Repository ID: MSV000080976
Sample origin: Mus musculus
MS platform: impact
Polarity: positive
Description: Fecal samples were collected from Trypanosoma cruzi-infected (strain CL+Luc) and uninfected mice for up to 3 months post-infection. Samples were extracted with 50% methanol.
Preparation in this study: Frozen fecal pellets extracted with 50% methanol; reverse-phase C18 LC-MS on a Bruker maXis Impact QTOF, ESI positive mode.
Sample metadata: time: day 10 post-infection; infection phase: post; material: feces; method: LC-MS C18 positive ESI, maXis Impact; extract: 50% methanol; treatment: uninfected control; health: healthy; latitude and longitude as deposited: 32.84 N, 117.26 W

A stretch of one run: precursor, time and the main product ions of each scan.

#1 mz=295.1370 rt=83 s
pic 120.0851 / 1.000
pic 206.1191 / 0.177
pic 222.0113 / 0.143
pic 107.0538 / 0.117
pic 84.0851 / 0.090
pic 103.0583 / 0.089
pic 223.0121 / 0.082
pic 130.0917 / 0.069
pic 121.0905 / 0.063
pic 72.0867 / 0.055

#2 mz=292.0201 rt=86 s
pic 222.0097 / 1.000
pic 203.9992 / 0.576
pic 120.0841 / 0.315
pic 240.0195 / 0.272
pic 206.1204 / 0.118
pic 185.9881 / 0.102
pic 86.1001 / 0.098
pic 143.1198 / 0.070
pic 84.0848 / 0.061
pic 129.1049 / 0.059

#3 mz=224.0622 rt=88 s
pic 134.0639 / 1.000
pic 146.0633 / 0.340
pic 174.9890 / 0.212
pic 120.0846 / 0.200
pic 184.9708 / 0.194
pic 162.0578 / 0.150
pic 103.0582 / 0.136
pic 130.0706 / 0.129
pic 135.0655 / 0.106
pic 93.0366 / 0.093

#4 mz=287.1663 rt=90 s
pic 146.0638 / 1.000
pic 188.0738 / 0.907
pic 144.0844 / 0.278
pic 118.0685 / 0.257
pic 159.0962 / 0.242
pic 222.0120 / 0.173
pic 132.0841 / 0.168
pic 130.0678 / 0.126
pic 143.1231 / 0.096
pic 204.0010 / 0.094

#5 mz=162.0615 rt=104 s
pic 134.0650 / 1.000
pic 142.9879 / 0.225
pic 133.9832 / 0.190
pic 116.0518 / 0.121
pic 89.0448 / 0.119
pic 93.0393 / 0.117
pic 117.0601 / 0.089
pic 144.0483 / 0.078
pic 111.0470 / 0.068
pic 135.0681 / 0.064

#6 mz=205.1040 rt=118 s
pic 146.0630 / 1.000
pic 118.0697 / 0.904
pic 144.0856 / 0.432
pic 143.0770 / 0.359
pic 132.0845 / 0.330
pic 142.0689 / 0.261
pic 159.0959 / 0.250
pic 188.0748 / 0.196
pic 174.9888 / 0.182
pic 115.0580 / 0.177

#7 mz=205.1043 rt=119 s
pic 146.0637 / 1.000
pic 118.0691 / 0.835
pic 144.0836 / 0.477
pic 143.0770 / 0.435
pic 132.0845 / 0.307
pic 142.0689 / 0.235
pic 115.0596 / 0.218
pic 188.0738 / 0.199
pic 159.0963 / 0.180
pic 170.0621 / 0.179

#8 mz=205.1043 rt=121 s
pic 118.0692 / 1.000
pic 146.0636 / 0.902
pic 143.0768 / 0.511
pic 144.0836 / 0.472
pic 132.0845 / 0.284
pic 142.0695 / 0.229
pic 170.0629 / 0.205
pic 130.0691 / 0.196
pic 115.0580 / 0.186
pic 159.0958 / 0.180

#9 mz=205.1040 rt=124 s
pic 118.0693 / 1.000
pic 146.0636 / 0.958
pic 144.0842 / 0.463
pic 143.0769 / 0.423
pic 132.0850 / 0.265
pic 142.0688 / 0.236
pic 170.0635 / 0.188
pic 130.0687 / 0.171
pic 159.0948 / 0.151
pic 115.0583 / 0.151

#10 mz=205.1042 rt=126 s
pic 146.0640 / 1.000
pic 118.0692 / 0.917
pic 143.0764 / 0.438
pic 144.0843 / 0.435
pic 132.0841 / 0.291
pic 142.0688 / 0.231
pic 130.0688 / 0.188
pic 170.0631 / 0.170
pic 115.0583 / 0.164
pic 188.0742 / 0.159

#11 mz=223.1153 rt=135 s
pic 120.0847 / 1.000
pic 186.0925 / 0.168
pic 176.9839 / 0.125
pic 166.0903 / 0.115
pic 103.0572 / 0.095
pic 121.0875 / 0.095
pic 108.0714 / 0.093
pic 174.9883 / 0.092
pic 185.0851 / 0.079
pic 158.9715 / 0.076

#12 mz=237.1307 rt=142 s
pic 120.0847 / 1.000
pic 234.9538 / 0.362
pic 166.0902 / 0.194
pic 107.0536 / 0.105
pic 103.0589 / 0.104
pic 216.9424 / 0.090
pic 198.9342 / 0.087
pic 130.0894 / 0.086
pic 132.0483 / 0.063
pic 201.9263 / 0.063

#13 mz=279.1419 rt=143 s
pic 136.0799 / 1.000
pic 116.0741 / 0.275
pic 91.0591 / 0.204
pic 119.0536 / 0.174
pic 100.0809 / 0.148
pic 118.0904 / 0.148
pic 120.0845 / 0.122
pic 123.0830 / 0.104
pic 70.0709 / 0.076
pic 110.0750 / 0.050

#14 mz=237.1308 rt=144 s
pic 120.0852 / 1.000
pic 234.9538 / 0.412
pic 107.0535 / 0.132
pic 166.0913 / 0.129
pic 198.9341 / 0.104
pic 121.0894 / 0.093
pic 169.9368 / 0.093
pic 84.0885 / 0.089
pic 147.1169 / 0.085
pic 103.0575 / 0.080

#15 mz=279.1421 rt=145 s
pic 136.0795 / 1.000
pic 116.0750 / 0.324
pic 91.0591 / 0.252
pic 119.0524 / 0.246
pic 100.0801 / 0.177
pic 118.0906 / 0.166
pic 123.0836 / 0.143
pic 120.0858 / 0.113
pic 70.0695 / 0.086
pic 137.0821 / 0.073

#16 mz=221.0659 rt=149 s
pic 186.0928 / 1.000
pic 185.0862 / 0.794
pic 108.0724 / 0.676
pic 107.0647 / 0.198
pic 120.0837 / 0.123
pic 170.0731 / 0.053
pic 110.0764 / 0.051
pic 149.1114 / 0.046
pic 159.0829 / 0.045
pic 109.0763 / 0.045

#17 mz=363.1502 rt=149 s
pic 304.0955 / 1.000
pic 260.1055 / 0.337
pic 278.1163 / 0.251
pic 136.0795 / 0.138
pic 86.0393 / 0.122
pic 84.0862 / 0.112
pic 150.0589 / 0.097
pic 156.0821 / 0.088
pic 305.0936 / 0.080
pic 232.1090 / 0.074

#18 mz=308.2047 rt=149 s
pic 137.1110 / 1.000
pic 264.2105 / 0.748
pic 221.1675 / 0.405
pic 266.1880 / 0.401
pic 262.1945 / 0.214
pic 110.0750 / 0.175
pic 129.1057 / 0.151
pic 84.0869 / 0.147
pic 130.0903 / 0.141
pic 70.0709 / 0.118

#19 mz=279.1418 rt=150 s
pic 136.0794 / 1.000
pic 116.0752 / 0.272
pic 91.0587 / 0.176
pic 119.0531 / 0.151
pic 70.0704 / 0.067
pic 137.0833 / 0.062
pic 120.0846 / 0.048
pic 123.0840 / 0.030

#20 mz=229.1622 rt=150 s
pic 116.0741 / 1.000
pic 86.1009 / 0.860
pic 70.0707 / 0.359
pic 72.0867 / 0.229
pic 84.0866 / 0.112
pic 110.0762 / 0.106
pic 156.0808 / 0.101
pic 130.0985 / 0.080
pic 158.0966 / 0.078
pic 144.0842 / 0.077

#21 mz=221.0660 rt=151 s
pic 186.0929 / 1.000
pic 108.0722 / 0.701
pic 185.0856 / 0.604
pic 107.0647 / 0.237
pic 110.0738 / 0.069
pic 84.0864 / 0.052
pic 159.0856 / 0.048
pic 91.0598 / 0.044
pic 170.0752 / 0.040
pic 187.0969 / 0.039

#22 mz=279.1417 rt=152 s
pic 136.0795 / 1.000
pic 116.0746 / 0.260
pic 119.0526 / 0.227
pic 91.0590 / 0.179
pic 70.0710 / 0.091
pic 137.0830 / 0.067
pic 110.0745 / 0.042
pic 120.0845 / 0.038
pic 118.0691 / 0.031

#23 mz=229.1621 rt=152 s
pic 86.1014 / 1.000
pic 116.0751 / 0.985
pic 70.0706 / 0.342
pic 84.0872 / 0.105
pic 175.1225 / 0.099
pic 117.0778 / 0.072
pic 69.0756 / 0.058
pic 72.0870 / 0.053
pic 110.0769 / 0.052
pic 135.0985 / 0.040

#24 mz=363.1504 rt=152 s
pic 304.0950 / 1.000
pic 278.1174 / 0.412
pic 260.1060 / 0.303
pic 305.0981 / 0.154
pic 86.0405 / 0.129
pic 150.0587 / 0.085
pic 86.1024 / 0.067
pic 113.0734 / 0.056
pic 232.1095 / 0.051
pic 111.0600 / 0.050

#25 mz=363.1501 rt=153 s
pic 304.0953 / 1.000
pic 278.1156 / 0.401
pic 260.1055 / 0.328
pic 305.1006 / 0.158
pic 86.0397 / 0.118
pic 232.1125 / 0.058
pic 84.0865 / 0.051
pic 150.0585 / 0.050
pic 276.1004 / 0.049
pic 261.1102 / 0.042

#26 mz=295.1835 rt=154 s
pic 107.0539 / 1.000
pic 295.1794 / 0.496
pic 277.1697 / 0.361
pic 112.0916 / 0.320
pic 218.1207 / 0.301
pic 206.1200 / 0.256
pic 130.0908 / 0.254
pic 110.0754 / 0.254
pic 70.0711 / 0.218
pic 113.0760 / 0.209

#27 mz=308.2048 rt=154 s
pic 137.1111 / 1.000
pic 264.2098 / 0.979
pic 221.1672 / 0.428
pic 266.1897 / 0.402
pic 262.1931 / 0.210
pic 86.1014 / 0.142
pic 84.0852 / 0.131
pic 220.1843 / 0.123
pic 222.1986 / 0.120
pic 138.1132 / 0.119

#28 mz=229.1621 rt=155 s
pic 116.0749 / 1.000
pic 86.1012 / 0.690
pic 70.0710 / 0.332
pic 69.0759 / 0.097
pic 84.0861 / 0.059
pic 87.1041 / 0.040

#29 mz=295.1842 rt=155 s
pic 107.0532 / 1.000
pic 277.1671 / 0.351
pic 70.0703 / 0.349
pic 84.0862 / 0.333
pic 120.0846 / 0.314
pic 218.1221 / 0.312
pic 206.1217 / 0.311
pic 161.1116 / 0.268
pic 130.0896 / 0.257
pic 110.0751 / 0.250

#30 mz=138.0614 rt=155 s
pic 138.0590 / 1.000
pic 78.0395 / 0.397
pic 96.0485 / 0.258
pic 79.0463 / 0.240
pic 108.0494 / 0.112
pic 124.0420 / 0.110
pic 80.0523 / 0.056
pic 110.0632 / 0.047

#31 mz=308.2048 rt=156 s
pic 137.1115 / 1.000
pic 264.2105 / 0.587
pic 221.1687 / 0.384
pic 266.1879 / 0.340
pic 262.1941 / 0.165
pic 86.1013 / 0.092
pic 220.1852 / 0.089
pic 110.0764 / 0.086
pic 265.2118 / 0.079
pic 84.0852 / 0.079

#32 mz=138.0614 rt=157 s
pic 138.0588 / 1.000
pic 78.0388 / 0.424
pic 96.0481 / 0.262
pic 79.0457 / 0.230
pic 124.0438 / 0.182
pic 108.0489 / 0.156
pic 80.0514 / 0.051
pic 136.0392 / 0.023

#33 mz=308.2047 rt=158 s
pic 137.1112 / 1.000
pic 264.2093 / 0.663
pic 221.1684 / 0.435
pic 266.1888 / 0.362
pic 262.1933 / 0.178
pic 220.1828 / 0.131
pic 265.2125 / 0.101
pic 110.0766 / 0.098
pic 86.1017 / 0.095
pic 84.0859 / 0.091

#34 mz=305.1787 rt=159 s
pic 100.0801 / 1.000
pic 137.1111 / 0.778
pic 264.2097 / 0.384
pic 146.0850 / 0.307
pic 221.1678 / 0.293
pic 145.1013 / 0.292
pic 266.1890 / 0.251
pic 86.1006 / 0.158
pic 110.0749 / 0.154
pic 84.0861 / 0.144

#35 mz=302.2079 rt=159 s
pic 100.0801 / 1.000
pic 86.1017 / 0.473
pic 145.0998 / 0.458
pic 146.0854 / 0.400
pic 132.1063 / 0.356
pic 84.0853 / 0.321
pic 125.0627 / 0.320
pic 85.0345 / 0.246
pic 74.0660 / 0.241
pic 110.0743 / 0.214

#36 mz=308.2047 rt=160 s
pic 137.1114 / 1.000
pic 264.2094 / 0.612
pic 221.1685 / 0.438
pic 266.1905 / 0.295
pic 262.1948 / 0.137
pic 265.2145 / 0.098
pic 84.0859 / 0.095
pic 138.1142 / 0.083
pic 220.1842 / 0.079
pic 222.2001 / 0.069

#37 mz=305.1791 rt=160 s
pic 137.1110 / 1.000
pic 100.0800 / 0.920
pic 264.2092 / 0.621
pic 221.1679 / 0.418
pic 266.1889 / 0.353
pic 146.0848 / 0.325
pic 145.1006 / 0.284
pic 86.1012 / 0.198
pic 132.1064 / 0.170
pic 84.0862 / 0.160

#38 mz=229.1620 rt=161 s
pic 116.0748 / 1.000
pic 86.1012 / 0.550
pic 70.0708 / 0.356
pic 72.0865 / 0.257
pic 117.0778 / 0.048
pic 132.1076 / 0.030

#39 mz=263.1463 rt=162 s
pic 137.0635 / 1.000
pic 170.0629 / 0.814
pic 188.0748 / 0.256
pic 70.0700 / 0.254
pic 120.0846 / 0.254
pic 142.0695 / 0.248
pic 171.0654 / 0.204
pic 84.0862 / 0.197
pic 261.1354 / 0.189
pic 144.0833 / 0.183

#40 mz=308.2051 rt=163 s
pic 137.1112 / 1.000
pic 264.2099 / 0.724
pic 221.1678 / 0.418
pic 266.1891 / 0.354
pic 262.1944 / 0.151
pic 220.1842 / 0.125
pic 265.2133 / 0.080
pic 222.1998 / 0.077
pic 138.1146 / 0.068
pic 222.1723 / 0.067

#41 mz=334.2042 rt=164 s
pic 130.0899 / 1.000
pic 86.1018 / 0.432
pic 175.1113 / 0.331
pic 132.1062 / 0.230
pic 102.0598 / 0.226
pic 173.0961 / 0.226
pic 131.0891 / 0.180
pic 233.1510 / 0.166
pic 157.1016 / 0.160
pic 136.0775 / 0.149

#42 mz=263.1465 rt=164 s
pic 170.0635 / 1.000
pic 137.0634 / 0.640
pic 70.0713 / 0.379
pic 188.0747 / 0.291
pic 120.0844 / 0.252
pic 110.0769 / 0.245
pic 142.0683 / 0.234
pic 84.0866 / 0.175
pic 171.0667 / 0.160
pic 144.0852 / 0.134

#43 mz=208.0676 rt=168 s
pic 162.0586 / 1.000
pic 144.0483 / 0.235
pic 134.0636 / 0.143
pic 116.0537 / 0.111
pic 148.0429 / 0.064
pic 163.0619 / 0.058

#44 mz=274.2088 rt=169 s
pic 256.1944 / 1.000
pic 196.1721 / 0.590
pic 162.0591 / 0.522
pic 169.0789 / 0.484
pic 238.1832 / 0.435
pic 215.0836 / 0.396
pic 220.1715 / 0.333
pic 184.0788 / 0.290
pic 156.0831 / 0.259
pic 194.1951 / 0.219

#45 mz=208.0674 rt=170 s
pic 162.0589 / 1.000
pic 144.0484 / 0.264
pic 134.0641 / 0.168
pic 116.0536 / 0.134
pic 148.0432 / 0.079
pic 163.0621 / 0.060

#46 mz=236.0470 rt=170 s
pic 162.0591 / 1.000
pic 161.0513 / 0.716
pic 133.0569 / 0.446
pic 178.0533 / 0.361
pic 144.0476 / 0.214
pic 134.0643 / 0.172
pic 176.0736 / 0.169
pic 210.0468 / 0.106
pic 220.0320 / 0.098
pic 105.0619 / 0.088

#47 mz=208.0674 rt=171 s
pic 162.0589 / 1.000
pic 144.0485 / 0.271
pic 134.0641 / 0.173
pic 116.0537 / 0.136
pic 148.0432 / 0.089
pic 163.0620 / 0.061

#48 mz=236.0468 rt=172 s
pic 162.0592 / 1.000
pic 161.0509 / 0.361
pic 144.0484 / 0.251
pic 133.0557 / 0.185
pic 178.0537 / 0.144
pic 210.0467 / 0.144
pic 134.0643 / 0.125
pic 116.0535 / 0.112
pic 220.0304 / 0.108
pic 176.0730 / 0.102

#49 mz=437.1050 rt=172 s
pic 230.0456 / 1.000
pic 162.0589 / 0.276
pic 282.0310 / 0.145
pic 231.0487 / 0.133
pic 264.0212 / 0.069
pic 208.0638 / 0.052
pic 190.0531 / 0.040
pic 163.0618 / 0.039

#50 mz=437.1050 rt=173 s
pic 230.0454 / 1.000
pic 162.0586 / 0.260
pic 282.0309 / 0.143
pic 231.0486 / 0.124
pic 264.0206 / 0.063
pic 208.0636 / 0.049
pic 190.0532 / 0.039
pic 163.0622 / 0.039

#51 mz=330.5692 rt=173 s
pic 162.0587 / 1.000
pic 282.0312 / 0.357
pic 264.0206 / 0.177
pic 238.0421 / 0.134
pic 256.0522 / 0.125
pic 163.0617 / 0.089
pic 202.0212 / 0.089
pic 220.0309 / 0.088
pic 246.0109 / 0.075
pic 210.0467 / 0.072

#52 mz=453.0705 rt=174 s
pic 282.0312 / 1.000
pic 264.0206 / 0.409
pic 162.0585 / 0.336
pic 246.0150 / 0.268
pic 245.1878 / 0.166
pic 256.0527 / 0.161
pic 300.0413 / 0.152
pic 86.1019 / 0.132
pic 453.0648 / 0.128
pic 238.0425 / 0.124

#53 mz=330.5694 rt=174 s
pic 162.0588 / 1.000
pic 282.0311 / 0.332
pic 264.0208 / 0.162
pic 256.0513 / 0.129
pic 238.0415 / 0.128
pic 220.0316 / 0.105
pic 163.0616 / 0.102
pic 202.0210 / 0.077
pic 210.0471 / 0.075
pic 254.0366 / 0.066

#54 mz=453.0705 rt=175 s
pic 282.0304 / 1.000
pic 264.0214 / 0.468
pic 162.0587 / 0.467
pic 245.1888 / 0.384
pic 86.1014 / 0.252
pic 246.0127 / 0.221
pic 300.0410 / 0.143
pic 256.0518 / 0.140
pic 208.0648 / 0.119
pic 283.0346 / 0.111

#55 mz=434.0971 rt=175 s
pic 230.0454 / 1.000
pic 162.0588 / 0.584
pic 282.0313 / 0.302
pic 264.0205 / 0.144
pic 208.0638 / 0.135
pic 190.0538 / 0.094
pic 163.0618 / 0.068
pic 231.0488 / 0.055
pic 246.0097 / 0.052
pic 300.0420 / 0.044

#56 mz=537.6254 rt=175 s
pic 162.0585 / 1.000
pic 453.0633 / 0.599
pic 282.0310 / 0.468
pic 208.0633 / 0.465
pic 190.0530 / 0.304
pic 264.0201 / 0.205
pic 471.0728 / 0.183
pic 454.0664 / 0.128
pic 163.0621 / 0.107
pic 246.0105 / 0.097

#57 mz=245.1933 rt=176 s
pic 162.0588 / 1.000
pic 86.1012 / 0.406
pic 238.0407 / 0.232
pic 220.0315 / 0.159
pic 144.0483 / 0.154
pic 210.0471 / 0.144
pic 202.0213 / 0.128
pic 228.0571 / 0.126
pic 192.0359 / 0.110
pic 236.0258 / 0.097

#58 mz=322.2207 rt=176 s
pic 278.2247 / 1.000
pic 151.1275 / 0.898
pic 280.2046 / 0.518
pic 235.1836 / 0.439
pic 276.2079 / 0.253
pic 162.0582 / 0.217
pic 279.2287 / 0.169
pic 234.1994 / 0.122
pic 236.2146 / 0.118
pic 152.1303 / 0.116

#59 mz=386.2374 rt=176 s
pic 386.2318 / 1.000
pic 110.0755 / 0.791
pic 340.2257 / 0.425
pic 156.0808 / 0.421
pic 384.2120 / 0.131
pic 341.2238 / 0.121
pic 338.2099 / 0.119
pic 162.0593 / 0.107
pic 95.0648 / 0.073
pic 384.2514 / 0.073

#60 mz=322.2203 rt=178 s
pic 151.1268 / 1.000
pic 278.2254 / 0.931
pic 235.1836 / 0.496
pic 280.2049 / 0.378
pic 278.1358 / 0.223
pic 276.2101 / 0.220
pic 279.2285 / 0.157
pic 280.1684 / 0.143
pic 234.2001 / 0.122
pic 162.0593 / 0.117

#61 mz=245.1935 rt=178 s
pic 162.0592 / 1.000
pic 86.1016 / 0.295
pic 220.0309 / 0.247
pic 238.0410 / 0.214
pic 210.0467 / 0.208
pic 144.0494 / 0.144
pic 192.0362 / 0.117
pic 228.0590 / 0.107
pic 202.0224 / 0.098
pic 116.0537 / 0.091

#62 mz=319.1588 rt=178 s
pic 277.1322 / 1.000
pic 302.1273 / 0.349
pic 259.1218 / 0.326
pic 231.0797 / 0.291
pic 284.1162 / 0.168
pic 278.2252 / 0.146
pic 151.1266 / 0.143
pic 278.1357 / 0.108
pic 233.1433 / 0.082
pic 132.0481 / 0.062

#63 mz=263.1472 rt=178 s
pic 120.0850 / 1.000
pic 116.0747 / 0.226
pic 177.0591 / 0.189
pic 145.0323 / 0.101
pic 103.0586 / 0.094
pic 221.0587 / 0.089
pic 72.0864 / 0.082
pic 121.0889 / 0.067
pic 247.0758 / 0.066
pic 70.0705 / 0.057

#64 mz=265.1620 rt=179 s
pic 120.0847 / 1.000
pic 116.0746 / 0.142
pic 72.0864 / 0.132
pic 103.0586 / 0.115
pic 121.0873 / 0.098
pic 221.0582 / 0.083
pic 70.0711 / 0.072
pic 177.0643 / 0.071
pic 145.0320 / 0.047
pic 166.0896 / 0.045

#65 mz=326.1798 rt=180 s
pic 280.1682 / 1.000
pic 110.0760 / 0.256
pic 326.1755 / 0.189
pic 86.1017 / 0.159
pic 281.1709 / 0.141
pic 120.0850 / 0.124
pic 262.1569 / 0.105
pic 162.0569 / 0.101
pic 156.0804 / 0.088
pic 84.0862 / 0.083

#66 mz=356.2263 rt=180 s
pic 110.0755 / 1.000
pic 156.0802 / 0.568
pic 310.2138 / 0.560
pic 162.0591 / 0.291
pic 86.1021 / 0.197
pic 354.2010 / 0.197
pic 183.1169 / 0.157
pic 182.1317 / 0.125
pic 116.0746 / 0.109
pic 95.0647 / 0.104

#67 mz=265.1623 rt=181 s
pic 120.0847 / 1.000
pic 72.0863 / 0.167
pic 116.0743 / 0.161
pic 103.0580 / 0.104
pic 121.0882 / 0.086
pic 70.0712 / 0.061
pic 166.0905 / 0.042

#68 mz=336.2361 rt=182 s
pic 206.1198 / 1.000
pic 334.2142 / 0.592
pic 279.1357 / 0.463
pic 319.2038 / 0.406
pic 234.1256 / 0.324
pic 290.2236 / 0.302
pic 107.0538 / 0.291
pic 120.0858 / 0.247
pic 86.1011 / 0.227
pic 303.1486 / 0.189

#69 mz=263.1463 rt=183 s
pic 120.0848 / 1.000
pic 116.0745 / 0.229
pic 103.0585 / 0.116
pic 121.0880 / 0.070
pic 70.0712 / 0.068
pic 161.1362 / 0.047
pic 72.0863 / 0.041

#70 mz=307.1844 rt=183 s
pic 70.0708 / 1.000
pic 112.0912 / 0.981
pic 170.1004 / 0.858
pic 137.0636 / 0.422
pic 110.0759 / 0.339
pic 128.0737 / 0.305
pic 307.1805 / 0.302
pic 156.0825 / 0.231
pic 130.0684 / 0.195
pic 203.0372 / 0.189

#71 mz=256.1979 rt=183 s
pic 238.1832 / 1.000
pic 220.1727 / 0.555
pic 239.1866 / 0.107
pic 221.1774 / 0.054
pic 96.0854 / 0.050
pic 124.1160 / 0.044
pic 192.1786 / 0.040
pic 94.0696 / 0.039
pic 108.0858 / 0.037
pic 93.0741 / 0.033

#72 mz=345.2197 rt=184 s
pic 330.1208 / 1.000
pic 141.1060 / 0.887
pic 186.1275 / 0.777
pic 132.0477 / 0.533
pic 127.0911 / 0.452
pic 86.1018 / 0.445
pic 169.1010 / 0.427
pic 244.1105 / 0.387
pic 84.0860 / 0.295
pic 152.0736 / 0.250

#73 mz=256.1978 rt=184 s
pic 238.1831 / 1.000
pic 220.1725 / 0.667
pic 239.1870 / 0.126
pic 221.1761 / 0.058
pic 108.0852 / 0.057
pic 96.0855 / 0.055
pic 124.1155 / 0.044
pic 122.1004 / 0.044
pic 192.1776 / 0.041
pic 94.0693 / 0.036

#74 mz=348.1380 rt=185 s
pic 330.1221 / 1.000
pic 132.0487 / 0.590
pic 244.1103 / 0.400
pic 248.1425 / 0.208
pic 331.1239 / 0.163
pic 105.0601 / 0.131
pic 129.1075 / 0.115
pic 86.1011 / 0.094
pic 329.1158 / 0.082
pic 84.0864 / 0.077

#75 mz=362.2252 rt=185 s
pic 165.0944 / 1.000
pic 137.1003 / 0.787
pic 239.1303 / 0.755
pic 95.0902 / 0.626
pic 85.0334 / 0.497
pic 139.0795 / 0.359
pic 155.1108 / 0.256
pic 144.1060 / 0.236
pic 183.1045 / 0.211
pic 109.1056 / 0.197

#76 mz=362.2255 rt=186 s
pic 165.0952 / 1.000
pic 239.1295 / 0.827
pic 137.1001 / 0.732
pic 95.0902 / 0.655
pic 85.0336 / 0.564
pic 139.0796 / 0.291
pic 155.1106 / 0.258
pic 109.1048 / 0.254
pic 144.1055 / 0.236
pic 183.1059 / 0.202

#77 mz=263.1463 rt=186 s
pic 120.0849 / 1.000
pic 116.0748 / 0.235
pic 103.0590 / 0.149
pic 121.0886 / 0.079
pic 84.0863 / 0.061
pic 70.0709 / 0.043
pic 190.0531 / 0.032
pic 93.0751 / 0.032

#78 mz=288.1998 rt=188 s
pic 170.1004 / 1.000
pic 132.1061 / 0.443
pic 129.1067 / 0.365
pic 143.1217 / 0.333
pic 72.0863 / 0.315
pic 86.1011 / 0.286
pic 216.1049 / 0.241
pic 156.0837 / 0.186
pic 180.0835 / 0.167
pic 189.1280 / 0.161

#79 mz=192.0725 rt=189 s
pic 146.0639 / 1.000
pic 128.0534 / 0.545
pic 132.0486 / 0.108
pic 118.0691 / 0.077
pic 147.0678 / 0.063
pic 129.0545 / 0.048
pic 91.0589 / 0.035

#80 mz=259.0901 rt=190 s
pic 214.0634 / 1.000
pic 188.0850 / 0.850
pic 232.0746 / 0.762
pic 120.0851 / 0.758
pic 170.0749 / 0.313
pic 234.1259 / 0.227
pic 84.0854 / 0.215
pic 257.1947 / 0.176
pic 146.0659 / 0.167
pic 110.0754 / 0.160

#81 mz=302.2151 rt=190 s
pic 188.0733 / 1.000
pic 159.0955 / 0.478
pic 146.0641 / 0.369
pic 72.0867 / 0.365
pic 143.1212 / 0.363
pic 132.1046 / 0.352
pic 86.1019 / 0.287
pic 132.0851 / 0.211
pic 144.0845 / 0.192
pic 110.0751 / 0.171

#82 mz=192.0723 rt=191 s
pic 146.0638 / 1.000
pic 128.0535 / 0.556
pic 132.0482 / 0.175
pic 147.0670 / 0.063
pic 118.0692 / 0.056
pic 129.0548 / 0.045

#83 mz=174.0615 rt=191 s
pic 128.0533 / 1.000
pic 146.0636 / 0.729
pic 132.0479 / 0.377
pic 129.0514 / 0.129
pic 104.0536 / 0.093
pic 118.0691 / 0.078
pic 91.0586 / 0.052
pic 117.0613 / 0.049
pic 147.0668 / 0.034

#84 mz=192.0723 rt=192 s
pic 146.0639 / 1.000
pic 128.0535 / 0.523
pic 132.0485 / 0.192
pic 147.0670 / 0.058
pic 118.0693 / 0.054
pic 129.0537 / 0.048

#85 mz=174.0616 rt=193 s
pic 128.0534 / 1.000
pic 146.0639 / 0.719
pic 132.0485 / 0.365
pic 129.0520 / 0.110
pic 118.0694 / 0.106
pic 104.0537 / 0.079
pic 91.0592 / 0.063
pic 147.0659 / 0.046

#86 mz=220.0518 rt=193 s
pic 146.0640 / 1.000
pic 128.0535 / 0.360
pic 202.0202 / 0.259
pic 132.0489 / 0.117
pic 184.0091 / 0.117
pic 118.0696 / 0.106
pic 107.0537 / 0.089
pic 145.0563 / 0.086
pic 186.0273 / 0.086
pic 117.0630 / 0.080

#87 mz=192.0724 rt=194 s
pic 146.0639 / 1.000
pic 128.0535 / 0.536
pic 132.0484 / 0.200
pic 118.0694 / 0.062
pic 147.0672 / 0.061
pic 129.0538 / 0.050

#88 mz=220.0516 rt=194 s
pic 146.0636 / 1.000
pic 128.0536 / 0.354
pic 202.0215 / 0.302
pic 118.0684 / 0.145
pic 107.0529 / 0.132
pic 184.0101 / 0.117
pic 132.0471 / 0.115
pic 147.0681 / 0.106
pic 186.0258 / 0.092
pic 162.0596 / 0.090

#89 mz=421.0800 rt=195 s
pic 266.0378 / 1.000
pic 248.0254 / 0.519
pic 120.0851 / 0.235
pic 136.0786 / 0.221
pic 230.0172 / 0.221
pic 146.0644 / 0.195
pic 267.0379 / 0.136
pic 284.0471 / 0.134
pic 86.1014 / 0.129
pic 220.0334 / 0.124

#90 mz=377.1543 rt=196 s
pic 243.0904 / 1.000
pic 172.0898 / 0.171
pic 244.0926 / 0.141
pic 120.0845 / 0.081
pic 200.0853 / 0.074
pic 146.0638 / 0.071
pic 359.1356 / 0.070
pic 147.1167 / 0.060
pic 266.0365 / 0.060
pic 110.0760 / 0.060

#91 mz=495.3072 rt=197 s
pic 466.2719 / 1.000
pic 478.2714 / 0.399
pic 155.1220 / 0.355
pic 421.2152 / 0.349
pic 467.2745 / 0.344
pic 452.2568 / 0.263
pic 225.0941 / 0.256
pic 112.1166 / 0.216
pic 350.1774 / 0.179
pic 129.1427 / 0.163

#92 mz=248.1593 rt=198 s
pic 225.0939 / 1.000
pic 155.1220 / 0.556
pic 112.1162 / 0.204
pic 210.0708 / 0.154
pic 84.0856 / 0.136
pic 226.0958 / 0.129
pic 107.0534 / 0.120
pic 113.0751 / 0.114
pic 131.0532 / 0.101
pic 91.0592 / 0.089

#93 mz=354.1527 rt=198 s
pic 152.0741 / 1.000
pic 150.0586 / 0.997
pic 130.0690 / 0.684
pic 163.0902 / 0.476
pic 225.0900 / 0.407
pic 281.1299 / 0.362
pic 249.1050 / 0.347
pic 136.0798 / 0.309
pic 120.0852 / 0.266
pic 275.1207 / 0.261

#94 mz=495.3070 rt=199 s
pic 466.2714 / 1.000
pic 478.2719 / 0.459
pic 421.2139 / 0.382
pic 155.1217 / 0.361
pic 467.2748 / 0.334
pic 452.2557 / 0.307
pic 225.0941 / 0.279
pic 112.1164 / 0.252
pic 350.1771 / 0.179
pic 479.2747 / 0.167

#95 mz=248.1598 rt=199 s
pic 225.0939 / 1.000
pic 155.1219 / 0.592
pic 112.1163 / 0.207
pic 226.0971 / 0.152
pic 210.0709 / 0.149
pic 84.0858 / 0.141
pic 107.0535 / 0.127
pic 113.0750 / 0.116
pic 131.0531 / 0.112
pic 91.0587 / 0.097

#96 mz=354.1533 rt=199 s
pic 150.0586 / 1.000
pic 152.0749 / 0.833
pic 130.0688 / 0.757
pic 225.0896 / 0.533
pic 163.0898 / 0.494
pic 281.1331 / 0.468
pic 249.1043 / 0.343
pic 275.1206 / 0.341
pic 134.0643 / 0.323
pic 293.1326 / 0.315

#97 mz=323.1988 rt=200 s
pic 124.0800 / 1.000
pic 164.1112 / 0.847
pic 120.0846 / 0.463
pic 159.0952 / 0.448
pic 130.0704 / 0.313
pic 84.0871 / 0.287
pic 147.1166 / 0.257
pic 136.0780 / 0.236
pic 110.0755 / 0.229
pic 130.0881 / 0.217

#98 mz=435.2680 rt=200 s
pic 227.1055 / 1.000
pic 199.1106 / 0.934
pic 185.1682 / 0.906
pic 86.1009 / 0.883
pic 204.1364 / 0.642
pic 318.1802 / 0.607
pic 173.1327 / 0.520
pic 329.1862 / 0.464
pic 129.1068 / 0.443
pic 431.2634 / 0.360

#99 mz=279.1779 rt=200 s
pic 86.1012 / 1.000
pic 120.0847 / 0.782
pic 166.0897 / 0.113
pic 191.0742 / 0.074
pic 121.0871 / 0.068
pic 103.0574 / 0.064
pic 69.0738 / 0.061
pic 163.0794 / 0.056
pic 107.0536 / 0.055
pic 167.1077 / 0.038

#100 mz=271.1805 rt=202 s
pic 107.0533 / 1.000
pic 150.0713 / 0.535
pic 155.1217 / 0.459
pic 191.0733 / 0.434
pic 112.1158 / 0.337
pic 165.0950 / 0.195
pic 135.0478 / 0.186
pic 163.0786 / 0.166
pic 84.0857 / 0.141
pic 206.1198 / 0.110

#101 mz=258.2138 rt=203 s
pic 240.1988 / 1.000
pic 222.1883 / 0.365
pic 241.2014 / 0.079
pic 223.1914 / 0.051
pic 81.0747 / 0.043
pic 95.0898 / 0.038

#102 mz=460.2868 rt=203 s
pic 136.0795 / 1.000
pic 86.1010 / 0.558
pic 130.0900 / 0.355
pic 187.1475 / 0.334
pic 120.0850 / 0.284
pic 197.1322 / 0.280
pic 201.0581 / 0.279
pic 323.0934 / 0.271
pic 206.1214 / 0.265
pic 175.1104 / 0.258

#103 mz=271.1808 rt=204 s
pic 107.0535 / 1.000
pic 150.0716 / 0.494
pic 155.1217 / 0.484
pic 112.1161 / 0.344
pic 191.0733 / 0.324
pic 163.0794 / 0.198
pic 165.0951 / 0.188
pic 135.0475 / 0.180
pic 84.0855 / 0.168
pic 206.1213 / 0.132

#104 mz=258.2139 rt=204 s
pic 240.1989 / 1.000
pic 222.1881 / 0.319
pic 241.2016 / 0.118
pic 81.0758 / 0.054
pic 95.0907 / 0.050
pic 70.0708 / 0.048
pic 223.1938 / 0.039
pic 110.0757 / 0.034

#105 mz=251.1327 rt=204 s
pic 223.0313 / 1.000
pic 226.0981 / 0.680
pic 241.0420 / 0.659
pic 155.1220 / 0.645
pic 205.0202 / 0.485
pic 225.0952 / 0.464
pic 112.1155 / 0.343
pic 209.0427 / 0.274
pic 84.0861 / 0.235
pic 107.0538 / 0.232

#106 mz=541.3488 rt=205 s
pic 191.0737 / 1.000
pic 377.2565 / 0.430
pic 129.1428 / 0.224
pic 248.1308 / 0.168
pic 265.1574 / 0.153
pic 112.1164 / 0.146
pic 295.1678 / 0.136
pic 151.0800 / 0.133
pic 155.1215 / 0.123
pic 241.0437 / 0.118

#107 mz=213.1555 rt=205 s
pic 135.1208 / 1.000
pic 93.0746 / 0.300
pic 107.0899 / 0.173
pic 79.0595 / 0.159
pic 133.1050 / 0.113
pic 91.0587 / 0.071
pic 105.0488 / 0.061
pic 136.1251 / 0.051
pic 149.1360 / 0.050
pic 83.0546 / 0.048

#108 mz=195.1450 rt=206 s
pic 135.1205 / 1.000
pic 93.0748 / 0.234
pic 107.0896 / 0.195
pic 79.0593 / 0.176
pic 133.1050 / 0.118
pic 105.0747 / 0.110
pic 91.0585 / 0.086
pic 105.0489 / 0.069
pic 136.1238 / 0.062
pic 135.0477 / 0.053

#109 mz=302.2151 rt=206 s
pic 143.1221 / 1.000
pic 86.1012 / 0.968
pic 218.1571 / 0.307
pic 102.0958 / 0.215
pic 202.1097 / 0.156
pic 132.1064 / 0.128
pic 123.1213 / 0.123
pic 216.1259 / 0.119
pic 107.0533 / 0.113
pic 120.0843 / 0.101

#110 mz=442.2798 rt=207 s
pic 206.1208 / 1.000
pic 205.1368 / 0.184
pic 277.1944 / 0.175
pic 207.1241 / 0.145
pic 276.2101 / 0.132
pic 294.2203 / 0.115
pic 107.0535 / 0.106
pic 425.2457 / 0.096
pic 220.1364 / 0.077
pic 223.1474 / 0.047

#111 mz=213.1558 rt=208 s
pic 135.1207 / 1.000
pic 93.0748 / 0.303
pic 133.1049 / 0.265
pic 79.0596 / 0.190
pic 107.0893 / 0.180
pic 91.0585 / 0.144
pic 105.0737 / 0.141
pic 109.0700 / 0.111
pic 151.1154 / 0.108
pic 95.0547 / 0.094

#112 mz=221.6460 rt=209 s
pic 107.0535 / 1.000
pic 162.0587 / 0.454
pic 206.1215 / 0.187
pic 144.0481 / 0.089
pic 108.0569 / 0.074
pic 105.0493 / 0.044
pic 134.0643 / 0.044
pic 121.0692 / 0.038
pic 163.0613 / 0.036

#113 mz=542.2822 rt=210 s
pic 265.1574 / 1.000
pic 236.1155 / 0.910
pic 313.1779 / 0.734
pic 295.1677 / 0.719
pic 279.1726 / 0.693
pic 187.1474 / 0.646
pic 218.1054 / 0.542
pic 458.2300 / 0.464
pic 331.1884 / 0.402
pic 86.1010 / 0.399

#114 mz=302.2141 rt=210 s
pic 143.1219 / 1.000
pic 86.1009 / 0.936
pic 167.0740 / 0.119
pic 132.1055 / 0.110
pic 120.0846 / 0.082
pic 84.0855 / 0.073
pic 144.1255 / 0.070
pic 87.1049 / 0.063
pic 129.1047 / 0.053
pic 171.1173 / 0.052

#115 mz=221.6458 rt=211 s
pic 162.0585 / 1.000
pic 107.0534 / 0.761
pic 144.0474 / 0.192
pic 206.1197 / 0.185
pic 134.0635 / 0.180
pic 116.0539 / 0.089
pic 163.0620 / 0.071
pic 108.0559 / 0.065
pic 148.0440 / 0.054
pic 121.0671 / 0.048

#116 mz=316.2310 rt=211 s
pic 86.1014 / 1.000
pic 157.1381 / 0.668
pic 179.0736 / 0.535
pic 159.0938 / 0.401
pic 225.0790 / 0.382
pic 188.0736 / 0.345
pic 245.1390 / 0.344
pic 132.0839 / 0.263
pic 151.0795 / 0.256
pic 172.1144 / 0.178

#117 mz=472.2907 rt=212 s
pic 236.1312 / 1.000
pic 206.1209 / 0.987
pic 137.0637 / 0.239
pic 235.1472 / 0.189
pic 205.1370 / 0.177
pic 277.1940 / 0.177
pic 455.2560 / 0.173
pic 307.2047 / 0.167
pic 237.1344 / 0.160
pic 306.2202 / 0.151

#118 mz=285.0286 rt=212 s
pic 108.0488 / 1.000
pic 156.0150 / 0.974
pic 92.0543 / 0.771
pic 130.0210 / 0.142
pic 110.0645 / 0.069
pic 157.0188 / 0.056
pic 109.0526 / 0.055
pic 120.0586 / 0.049
pic 132.0183 / 0.044
pic 93.0554 / 0.033
